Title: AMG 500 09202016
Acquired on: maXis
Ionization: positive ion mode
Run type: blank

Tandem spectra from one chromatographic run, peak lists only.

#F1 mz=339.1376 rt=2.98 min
ion 118.942: 81; ion 198.018: 58; ion 290.877: 147; ion 292.877: 141; ion 298.113: 134
ion 314.123: 89; ion 316.122: 1000; ion 317.124: 217; ion 318.123: 92; ion 337.251: 293

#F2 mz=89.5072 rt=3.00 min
ion 86.007: 139; ion 87.004: 1000; ion 88.004: 28

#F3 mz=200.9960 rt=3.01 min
ion 115.979: 433; ion 128.953: 965; ion 146.962: 364; ion 153.959: 390; ion 155.978: 489
ion 156.985: 450; ion 166.946: 342; ion 176.974: 1000; ion 177.978: 580; ion 179.002: 416

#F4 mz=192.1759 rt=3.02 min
ion 105.964: 204; ion 107.962: 49; ion 121.965: 31; ion 123.965: 238; ion 124.967: 39
ion 146.981: 48; ion 149.954: 103; ion 167.962: 93; ion 169.958: 86; ion 192.177: 1000

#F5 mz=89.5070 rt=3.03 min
ion 77.999: 30; ion 86.006: 184; ion 87.004: 1000

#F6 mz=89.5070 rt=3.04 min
ion 78.000: 34; ion 86.006: 148; ion 87.004: 1000

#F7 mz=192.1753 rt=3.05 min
ion 105.964: 113; ion 123.964: 145; ion 146.980: 31; ion 149.951: 28; ion 167.962: 51
ion 168.964: 21; ion 169.957: 27; ion 180.083: 20; ion 190.126: 20; ion 192.175: 1000

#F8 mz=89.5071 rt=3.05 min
ion 86.007: 164; ion 87.004: 1000

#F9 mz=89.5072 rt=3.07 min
ion 77.999: 49; ion 86.007: 165; ion 87.004: 1000

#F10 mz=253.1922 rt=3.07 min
ion 134.090: 42; ion 141.068: 65; ion 150.116: 51; ion 159.971: 44; ion 166.160: 40
ion 193.172: 61; ion 193.967: 39; ion 235.179: 42; ion 251.217: 79; ion 253.192: 1000

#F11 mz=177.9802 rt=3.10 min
ion 91.052: 587; ion 113.965: 706; ion 114.974: 674; ion 116.969: 706; ion 119.049: 913
ion 131.977: 772; ion 134.973: 956; ion 154.998: 848; ion 155.975: 587; ion 159.973: 1000

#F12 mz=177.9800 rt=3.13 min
ion 83.084: 472; ion 97.972: 910; ion 128.108: 494; ion 134.973: 1000; ion 136.979: 416
ion 143.188: 472; ion 154.053: 685; ion 159.969: 573; ion 160.983: 416; ion 177.978: 584
